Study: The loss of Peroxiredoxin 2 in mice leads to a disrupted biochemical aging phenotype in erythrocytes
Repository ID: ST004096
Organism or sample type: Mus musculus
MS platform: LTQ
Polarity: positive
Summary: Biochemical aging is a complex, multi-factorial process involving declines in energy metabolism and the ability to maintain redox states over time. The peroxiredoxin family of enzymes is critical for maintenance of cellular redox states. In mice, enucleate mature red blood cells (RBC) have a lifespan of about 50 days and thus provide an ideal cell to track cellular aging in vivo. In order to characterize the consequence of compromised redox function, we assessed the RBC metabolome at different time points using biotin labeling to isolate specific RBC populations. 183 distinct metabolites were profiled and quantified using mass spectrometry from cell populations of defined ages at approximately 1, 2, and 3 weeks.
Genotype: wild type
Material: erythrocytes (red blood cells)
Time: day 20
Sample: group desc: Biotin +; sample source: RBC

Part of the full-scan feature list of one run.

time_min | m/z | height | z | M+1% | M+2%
4.94 | 542.2 | 8.4e4 | 1 | 27 | -
4.94 | 547.4 | 8.1e4 | 1 | 28 | -
4.94 | 332.1 | 6.0e4 | - | - | -
4.94 | 235.1 | 3.4e4 | - | - | -
4.94 | 630.3 | 2.8e4 | - | - | -
4.94 | 407.4 | 2.2e4 | - | - | -
4.94 | 266.2 | 1.6e4 | - | - | -
4.94 | 568.9 | 1.5e4 | - | - | -
4.95 | 356.1 | 6.0e4 | - | - | -
4.95 | 377.3 | 5.7e4 | - | - | -
4.95 | 586.2 | 5.2e4 | - | - | -
4.95 | 399.3 | 4.6e4 | - | - | -
4.95 | 591.4 | 4.5e4 | - | - | -
4.95 | 635.4 | 3.6e4 | - | - | -
4.95 | 408.4 | 2.9e4 | - | - | -
4.96 | 518.2 | 2.7e4 | - | - | -
4.96 | 140.2 | 1.2e4 | - | - | -
4.96 | 348.0 | 7.4e4 | - | - | -
4.96 | 352.2 | 6.7e4 | - | - | -
4.96 | 389.1 | 4.5e4 | - | - | -
4.96 | 361.2 | 2.2e4 | - | - | -
4.96 | 480.8 | 2.0e4 | - | - | -
4.96 | 473.4 | 1.6e4 | - | - | -
4.96 | 674.3 | 1.5e4 | - | - | -
4.96 | 680.3 | 1.3e4 | - | - | -
4.97 | 345.0 | 9.0e4 | - | - | -
4.97 | 350.3 | 3.8e4 | - | - | -
4.97 | 388.2 | 3.8e4 | - | - | -
4.97 | 351.3 | 3.5e4 | - | - | -
4.97 | 353.5 | 3.0e4 | - | - | -
4.97 | 374.1 | 1.9e4 | - | - | -
4.97 | 948.1 | 1.3e4 | - | - | -
4.98 | 452.3 | 2.0e4 | - | - | -
4.98 | 477.7 | 1.5e4 | - | - | -
4.98 | 113.2 | 1.4e4 | - | - | -
4.98 | 414.2 | 1.3e4 | - | - | -
4.98 | 544.3 | 1.3e4 | - | - | -
4.98 | 708.2 | 1.2e4 | - | - | -
4.98 | 535.4 | 1.2e4 | - | - | -
4.99 | 329.2 | 7.7e4 | - | - | -
4.99 | 805.5 | 6.7e4 | - | - | -
4.99 | 431.3 | 6.7e4 | - | - | -
4.99 | 523.0 | 4.3e4 | - | - | -
4.99 | 505.4 | 4.1e4 | 1 | 43 | -
4.99 | 303.5 | 3.6e4 | - | - | -
4.99 | 576.2 | 3.6e4 | - | - | -
4.99 | 495.4 | 3.5e4 | 1 | 47 | -
4.99 | 804.6 | 3.4e4 | - | - | -
4.99 | 524.0 | 3.2e4 | - | - | -
4.99 | 500.3 | 2.7e4 | 1 | 39 | -
4.99 | 321.2 | 1.9e4 | - | - | -
4.99 | 656.6 | 1.8e4 | - | - | -
4.99 | 622.5 | 1.8e4 | - | - | -
4.99 | 502.5 | 1.4e4 | - | - | -
4.99 | 520.3 | 1.4e4 | - | - | -
4.99 | 381.3 | 1.4e4 | - | - | -
4.99 | 494.3 | 1.3e4 | - | - | -
4.99 | 856.5 | 1.2e4 | - | - | -
4.99 | 462.3 | 1.2e4 | - | - | -
4.99 | 679.3 | 1.2e4 | - | - | -
4.99 | 467.5 | 1.1e4 | - | - | -
5.00 | 521.1 | 1.9e4 | - | - | -
5.00 | 836.4 | 1.4e4 | 1 | 55 | -
5.01 | 311.1 | 6.5e4 | - | - | -
5.01 | 328.1 | 4.1e4 | - | - | -
5.01 | 448.2 | 3.6e4 | - | - | -
5.01 | 676.3 | 2.1e4 | 1 | 57 | -
5.01 | 470.2 | 1.9e4 | - | - | -
5.01 | 617.5 | 1.7e4 | - | - | -
5.02 | 463.2 | 4.5e4 | - | - | -
5.02 | 294.1 | 4.1e4 | - | - | -
5.02 | 299.2 | 3.7e4 | - | - | -
5.02 | 347.2 | 3.4e4 | - | - | -
5.02 | 447.2 | 3.2e4 | - | - | -
5.02 | 309.2 | 2.9e4 | - | - | -
5.02 | 517.4 | 2.8e4 | 1 | 47 | -
5.02 | 467.0 | 2.2e4 | - | - | -
5.02 | 512.2 | 2.8e4 | 1 | 35 | -
5.03 | 432.1 | 4.6e4 | - | - | -
5.03 | 437.2 | 4.1e4 | - | - | -
5.03 | 342.2 | 2.5e4 | - | - | -
5.03 | 407.7 | 2.3e4 | - | - | -
5.03 | 834.5 | 2.2e4 | - | - | -
5.04 | 253.2 | 8.6e4 | - | - | -
5.04 | 247.4 | 6.0e4 | - | - | -
5.04 | 343.3 | 3.4e4 | - | - | -
5.04 | 374.3 | 3.3e4 | - | - | -
5.04 | 282.2 | 1.7e4 | - | - | -
5.04 | 689.3 | 1.5e4 | - | - | -
5.04 | 243.1 | 8.6e4 | - | - | -
5.04 | 316.3 | 8.5e4 | - | - | -
5.04 | 103.2 | 4.7e4 | - | - | -
5.04 | 317.3 | 4.4e4 | - | - | -
5.04 | 526.2 | 2.0e4 | - | - | -
5.04 | 714.3 | 2.0e4 | - | - | -
5.04 | 570.9 | 1.9e4 | - | - | -
5.04 | 126.2 | 1.2e4 | - | - | -
5.05 | 372.3 | 8.0e4 | 1 | 36 | -
5.05 | 276.1 | 4.5e4 | - | - | -
5.05 | 373.2 | 3.2e4 | - | - | -
5.05 | 335.2 | 2.9e4 | - | - | -
5.05 | 693.3 | 2.4e4 | - | - | -
5.05 | 287.1 | 2.0e4 | - | - | -
5.06 | 326.4 | 7.6e4 | - | - | -
5.06 | 375.3 | 6.3e4 | - | - | -
5.06 | 605.4 | 6.1e4 | 1 | 43 | -
5.06 | 556.2 | 4.6e4 | - | - | -
5.06 | 600.2 | 4.6e4 | 1 | 51 | -
5.06 | 649.5 | 4.4e4 | - | - | -
5.06 | 644.3 | 3.0e4 | - | - | -
5.06 | 722.0 | 1.2e4 | - | - | -
5.06 | 561.4 | 7.1e4 | 1 | 29 | -
5.06 | 263.3 | 6.8e4 | - | - | -
5.06 | 827.6 | 6.2e4 | - | - | -
5.06 | 835.0 | 5.0e4 | - | - | -
5.06 | 214.2 | 4.7e4 | - | - | -
5.06 | 686.3 | 3.7e4 | 1 | 51 | -
5.06 | 274.2 | 2.9e4 | - | - | -
5.06 | 281.2 | 2.7e4 | - | - | -
5.06 | 688.3 | 2.7e4 | - | - | -
5.06 | 645.5 | 2.4e4 | - | - | -
5.06 | 514.3 | 2.0e4 | - | - | -
5.06 | 495.8 | 1.6e4 | - | - | -
5.06 | 851.1 | 1.6e4 | - | - | -
5.06 | 664.9 | 1.3e4 | - | - | -
5.06 | 681.1 | 1.3e4 | - | - | -
5.06 | 737.4 | 1.1e4 | - | - | -
5.07 | 398.3 | 6.3e4 | - | - | -
5.07 | 384.2 | 4.3e4 | - | - | -
5.07 | 379.3 | 2.6e4 | - | - | -
5.07 | 806.5 | 2.6e4 | - | - | -
5.07 | 546.1 | 2.3e4 | - | - | -
5.07 | 626.2 | 2.2e4 | - | - | -
5.07 | 363.1 | 1.7e4 | - | - | -
5.07 | 582.5 | 1.3e4 | - | - | -
5.07 | 491.5 | 1.2e4 | - | - | -
5.07 | 741.6 | 1.2e4 | - | - | -
5.08 | 412.2 | 7.3e4 | - | - | -
5.08 | 237.2 | 6.9e4 | - | - | -
5.08 | 284.3 | 5.6e4 | - | - | -
5.08 | 829.4 | 2.7e4 | - | - | -
5.08 | 238.2 | 2.6e4 | - | - | -
5.08 | 469.2 | 1.8e4 | - | - | -
5.08 | 481.2 | 1.6e4 | - | - | -
5.08 | 657.4 | 1.5e4 | - | - | -
5.08 | 750.7 | 1.3e4 | - | - | -
5.08 | 904.1 | 1.2e4 | - | - | -
5.08 | 378.2 | 4.1e4 | - | - | -
5.08 | 337.1 | 3.8e4 | - | - | -
5.08 | 720.1 | 2.9e4 | - | - | -
5.08 | 695.6 | 2.8e4 | - | - | -
5.08 | 646.5 | 2.4e4 | - | - | -
5.08 | 370.3 | 2.2e4 | - | - | -
5.08 | 710.4 | 1.7e4 | - | - | -
5.08 | 534.3 | 1.6e4 | - | - | -
5.08 | 471.3 | 1.5e4 | - | - | -
5.08 | 716.8 | 1.3e4 | - | - | -
5.08 | 494.2 | 1.1e4 | - | - | -
5.09 | 716.1 | 6.7e4 | - | - | -
5.09 | 424.4 | 6.4e4 | - | - | -
5.09 | 425.5 | 5.2e4 | - | - | -
5.09 | 586.1 | 4.2e4 | 1 | 36 | -
5.09 | 502.2 | 2.4e4 | - | - | -
5.09 | 679.2 | 2.0e4 | - | - | -
5.09 | 756.6 | 1.9e4 | - | - | -
5.09 | 724.4 | 1.9e4 | - | - | -
5.09 | 817.7 | 1.5e4 | - | - | -
5.09 | 480.1 | 1.4e4 | - | - | -
5.10 | 149.1 | 7.1e4 | - | - | -
5.10 | 815.8 | 6.4e4 | - | - | -
5.10 | 528.2 | 4.6e4 | 1 | 53 | -
5.10 | 837.3 | 2.5e4 | - | - | -
5.10 | 522.2 | 2.4e4 | - | - | -
5.10 | 523.1 | 2.2e4 | - | - | -
5.10 | 499.3 | 2.0e4 | - | - | -
5.10 | 736.3 | 1.7e4 | - | - | -
5.10 | 630.7 | 1.4e4 | - | - | -
5.10 | 759.8 | 1.1e4 | - | - | -
5.10 | 453.3 | 8.7e4 | - | - | -
5.10 | 563.5 | 7.6e4 | 1 | 39 | -
5.10 | 447.3 | 6.2e4 | - | - | -
5.10 | 806.8 | 5.7e4 | - | - | -
5.10 | 455.1 | 5.6e4 | 1 | 34 | -
5.10 | 445.3 | 5.5e4 | - | - | -
5.10 | 619.5 | 5.1e4 | - | - | -
5.10 | 840.9 | 5.0e4 | - | - | -
5.10 | 784.7 | 4.6e4 | - | - | -
5.10 | 785.6 | 4.4e4 | - | - | -
5.10 | 621.6 | 3.7e4 | - | - | -
5.10 | 489.3 | 3.7e4 | - | - | -
5.10 | 519.2 | 3.6e4 | - | - | -
5.10 | 517.2 | 3.4e4 | - | - | -
5.10 | 838.4 | 3.3e4 | - | - | -
5.10 | 558.3 | 3.2e4 | - | - | -
5.10 | 802.4 | 3.1e4 | - | - | -
5.10 | 461.2 | 3.1e4 | - | - | -
5.10 | 429.2 | 3.0e4 | - | - | -
5.10 | 607.6 | 2.9e4 | - | - | -
5.10 | 833.3 | 2.8e4 | - | - | -
5.10 | 836.9 | 2.8e4 | - | - | -
5.10 | 525.1 | 2.7e4 | - | - | -
5.10 | 707.4 | 2.6e4 | - | - | -
5.10 | 852.6 | 2.6e4 | - | - | -
5.10 | 867.6 | 2.6e4 | - | - | -
5.10 | 726.7 | 2.2e4 | - | - | -
5.10 | 560.6 | 2.0e4 | - | - | -
5.10 | 576.4 | 1.9e4 | - | - | -
5.10 | 630.2 | 1.9e4 | - | - | -
5.10 | 647.6 | 1.7e4 | - | - | -
5.10 | 706.3 | 1.7e4 | - | - | -
5.10 | 652.6 | 1.5e4 | - | - | -
5.10 | 796.6 | 1.4e4 | - | - | -
5.10 | 627.9 | 1.4e4 | - | - | -
5.10 | 629.5 | 1.3e4 | - | - | -
5.10 | 637.6 | 1.3e4 | - | - | -
5.11 | 786.6 | 4.9e4 | 1 | 47 | -
5.11 | 575.4 | 2.3e4 | - | - | -
5.11 | 530.3 | 1.7e4 | - | - | -
5.11 | 683.2 | 1.7e4 | - | - | -
5.11 | 380.5 | 1.6e4 | - | - | -
5.11 | 330.1 | 5.9e4 | - | - | -
5.11 | 460.1 | 5.3e4 | - | - | -
5.11 | 798.8 | 4.2e4 | 1 | 60 | -
5.11 | 459.0 | 3.8e4 | - | - | -
5.12 | 422.3 | 9.2e4 | - | - | -
5.12 | 423.3 | 8.6e4 | - | - | -
5.12 | 421.2 | 8.4e4 | - | - | -
5.12 | 399.2 | 8.2e4 | - | - | -
5.12 | 415.3 | 8.1e4 | - | - | -
5.12 | 440.3 | 7.9e4 | - | - | -
5.12 | 458.1 | 4.5e4 | - | - | -
5.12 | 800.5 | 3.6e4 | - | - | -
5.12 | 393.3 | 3.4e4 | - | - | -
5.12 | 323.3 | 3.2e4 | - | - | -
5.12 | 783.8 | 2.8e4 | - | - | -
5.12 | 822.5 | 2.4e4 | - | - | -
5.12 | 553.0 | 2.4e4 | - | - | -
5.12 | 457.2 | 1.9e4 | - | - | -
5.12 | 665.5 | 1.8e4 | - | - | -
5.12 | 707.7 | 1.8e4 | - | - | -
5.12 | 651.5 | 1.6e4 | - | - | -
5.12 | 752.4 | 1.3e4 | - | - | -
5.12 | 619.0 | 1.2e4 | - | - | -
5.12 | 739.5 | 1.2e4 | - | - | -
5.13 | 358.5 | 8.1e4 | - | - | -
5.13 | 353.6 | 5.4e4 | - | - | -
5.13 | 312.3 | 3.9e4 | - | - | -
5.13 | 450.2 | 3.5e4 | - | - | -
5.13 | 830.6 | 2.4e4 | - | - | -
5.13 | 702.5 | 1.8e4 | - | - | -
5.13 | 414.3 | 6.3e4 | - | - | -
5.13 | 361.4 | 4.1e4 | - | - | -
5.13 | 663.4 | 3.8e4 | 1 | 42 | -
5.13 | 213.2 | 3.8e4 | - | - | -
5.13 | 858.9 | 3.8e4 | - | - | -
5.13 | 658.3 | 3.5e4 | - | - | -
5.13 | 566.4 | 2.4e4 | - | - | -
5.13 | 657.0 | 2.4e4 | - | - | -
5.13 | 573.3 | 2.2e4 | - | - | -
5.13 | 614.4 | 1.9e4 | - | - | -
5.13 | 618.2 | 1.7e4 | - | - | -
5.13 | 597.4 | 1.7e4 | - | - | -
5.13 | 146.1 | 1.6e4 | - | - | -
5.13 | 579.7 | 1.6e4 | - | - | -
5.13 | 545.2 | 1.5e4 | - | - | -
5.14 | 435.6 | 8.2e4 | - | - | -
5.14 | 306.1 | 6.9e4 | - | - | -
5.14 | 258.1 | 5.3e4 | - | - | -
5.14 | 679.3 | 4.7e4 | - | - | -
5.14 | 660.3 | 4.6e4 | - | - | -
5.14 | 307.1 | 4.5e4 | - | - | -
5.14 | 331.2 | 4.4e4 | - | - | -
5.14 | 610.2 | 4.0e4 | - | - | -
5.14 | 257.2 | 4.0e4 | - | - | -
5.14 | 305.1 | 4.0e4 | - | - | -
5.14 | 679.9 | 3.1e4 | - | - | -
5.14 | 221.2 | 3.1e4 | - | - | -
5.14 | 380.1 | 3.0e4 | - | - | -
5.14 | 160.4 | 2.9e4 | - | - | -
5.14 | 770.4 | 2.7e4 | - | - | -
5.14 | 581.6 | 2.5e4 | 1 | 47 | -
5.14 | 552.1 | 2.3e4 | - | - | -
5.14 | 520.3 | 2.3e4 | - | - | -
5.14 | 686.8 | 2.2e4 | - | - | -
5.14 | 496.1 | 2.2e4 | - | - | -
5.14 | 562.4 | 2.1e4 | - | - | -
5.14 | 546.6 | 1.9e4 | - | - | -
5.14 | 549.6 | 1.9e4 | - | - | -
5.14 | 625.7 | 1.9e4 | 1 | 61 | -
5.15 | 367.3 | 6.5e4 | - | - | -
5.15 | 810.2 | 6.1e4 | - | - | -
5.15 | 409.3 | 6.0e4 | - | - | -
5.15 | 825.1 | 6.0e4 | - | - | -
5.15 | 388.3 | 5.7e4 | - | - | -
5.15 | 432.3 | 5.1e4 | - | - | -
5.15 | 311.2 | 4.2e4 | - | - | -
5.15 | 836.1 | 3.0e4 | - | - | -
5.15 | 725.1 | 2.5e4 | 1 | 63 | -
5.15 | 655.0 | 2.3e4 | - | - | -
5.15 | 741.5 | 2.3e4 | - | - | -
5.15 | 470.3 | 2.2e4 | - | - | -
5.15 | 824.0 | 2.2e4 | - | - | -
5.15 | 698.5 | 2.0e4 | - | - | -
5.15 | 615.3 | 2.0e4 | - | - | -
5.15 | 728.3 | 1.8e4 | - | - | -
5.15 | 364.1 | 6.9e4 | - | - | -
5.15 | 718.3 | 5.5e4 | 1 | 43 | -
5.15 | 407.3 | 3.4e4 | - | - | -
5.15 | 540.0 | 3.3e4 | - | - | -
5.15 | 856.5 | 3.0e4 | - | - | -
5.15 | 290.1 | 2.9e4 | - | - | -
5.15 | 465.1 | 2.9e4 | - | - | -
5.15 | 444.4 | 2.8e4 | - | - | -
5.15 | 341.4 | 2.0e4 | - | - | -
5.15 | 640.9 | 1.9e4 | - | - | -
5.15 | 523.4 | 1.8e4 | - | - | -
5.15 | 743.4 | 1.7e4 | - | - | -
5.15 | 491.4 | 1.7e4 | - | - | -
5.15 | 238.1 | 1.5e4 | - | - | -
5.15 | 606.6 | 1.2e4 | - | - | -
5.16 | 695.0 | 7.3e4 | - | - | -
5.16 | 292.1 | 6.4e4 | - | - | -
5.16 | 701.1 | 6.3e4 | - | - | -
5.16 | 243.2 | 5.8e4 | - | - | -
5.16 | 329.3 | 5.8e4 | - | - | -
5.16 | 328.2 | 5.7e4 | - | - | -
5.16 | 700.3 | 5.2e4 | - | - | -
5.16 | 541.2 | 4.0e4 | - | - | -
5.16 | 695.7 | 4.0e4 | 1 | 57 | -
5.16 | 535.5 | 4.0e4 | - | - | -
5.16 | 664.1 | 3.8e4 | - | - | -
5.16 | 449.4 | 3.4e4 | - | - | -
5.16 | 295.2 | 3.2e4 | - | - | -
5.16 | 334.1 | 3.1e4 | - | - | -
5.16 | 534.7 | 2.9e4 | - | - | -
5.16 | 586.3 | 2.8e4 | - | - | -
5.16 | 559.4 | 1.8e4 | - | - | -
5.16 | 496.8 | 1.8e4 | - | - | -
5.16 | 483.2 | 1.6e4 | - | - | -
5.17 | 505.2 | 8.6e4 | 1 | 26 | -
5.17 | 677.1 | 7.9e4 | 1 | 59 | -
5.17 | 807.7 | 7.3e4 | 1 | 61 | -
5.17 | 644.8 | 7.1e4 | - | - | -
5.17 | 828.7 | 6.8e4 | - | - | -
5.17 | 104.2 | 6.5e4 | - | - | -
5.17 | 504.2 | 6.2e4 | - | - | -
5.17 | 259.2 | 5.6e4 | - | - | -
5.17 | 479.0 | 5.1e4 | 1 | 49 | -
5.17 | 781.5 | 5.0e4 | - | - | -
5.17 | 622.7 | 4.4e4 | - | - | -
5.17 | 524.3 | 3.9e4 | - | - | -
5.17 | 621.4 | 3.9e4 | - | - | -
5.17 | 293.2 | 3.8e4 | - | - | -
5.17 | 856.1 | 3.7e4 | - | - | -
5.17 | 637.6 | 3.3e4 | - | - | -
5.17 | 593.4 | 3.2e4 | - | - | -
5.17 | 616.2 | 3.0e4 | - | - | -
5.17 | 851.5 | 2.7e4 | - | - | -
5.17 | 509.3 | 2.5e4 | - | - | -
5.17 | 464.2 | 2.5e4 | - | - | -
5.17 | 712.4 | 2.3e4 | - | - | -
5.17 | 598.2 | 2.2e4 | - | - | -
5.17 | 707.6 | 2.2e4 | - | - | -
5.17 | 527.7 | 2.2e4 | - | - | -
5.17 | 817.2 | 2.1e4 | - | - | -
5.17 | 842.1 | 2.0e4 | - | - | -
5.17 | 634.1 | 1.9e4 | - | - | -
5.17 | 854.4 | 1.9e4 | - | - | -
5.17 | 881.5 | 1.8e4 | - | - | -
5.17 | 788.4 | 1.5e4 | - | - | -
5.17 | 351.2 | 4.7e4 | - | - | -
5.17 | 744.3 | 4.0e4 | 1 | 64 | -
5.17 | 469.4 | 3.6e4 | - | - | -
5.17 | 408.3 | 2.9e4 | - | - | -
5.17 | 555.2 | 1.3e4 | - | - | -
5.17 | 769.5 | 1.1e4 | - | - | -
5.18 | 398.2 | 7.2e4 | - | - | -
5.18 | 350.4 | 6.1e4 | - | - | -
5.18 | 834.2 | 4.7e4 | - | - | -
5.18 | 468.6 | 4.5e4 | - | - | -
5.18 | 472.4 | 4.5e4 | - | - | -
5.18 | 717.3 | 2.8e4 | - | - | -
5.18 | 758.8 | 2.3e4 | - | - | -
5.18 | 467.6 | 2.2e4 | - | - | -
5.18 | 176.2 | 1.8e4 | - | - | -
5.18 | 585.2 | 1.3e4 | - | - | -
5.18 | 477.4 | 7.8e4 | - | - | -
5.18 | 776.3 | 7.2e4 | - | - | -
5.18 | 754.4 | 5.7e4 | - | - | -
5.18 | 352.4 | 4.1e4 | - | - | -
5.18 | 163.2 | 3.3e4 | - | - | -
5.18 | 540.4 | 2.3e4 | - | - | -
5.18 | 140.2 | 1.1e4 | - | - | -
5.19 | 825.8 | 8.6e4 | - | - | -
5.19 | 809.3 | 6.3e4 | - | - | -
5.19 | 737.3 | 4.9e4 | - | - | -
5.19 | 405.3 | 4.7e4 | - | - | -
5.19 | 842.6 | 3.3e4 | - | - | -
5.19 | 819.9 | 3.3e4 | - | - | -
5.19 | 816.5 | 2.5e4 | - | - | -
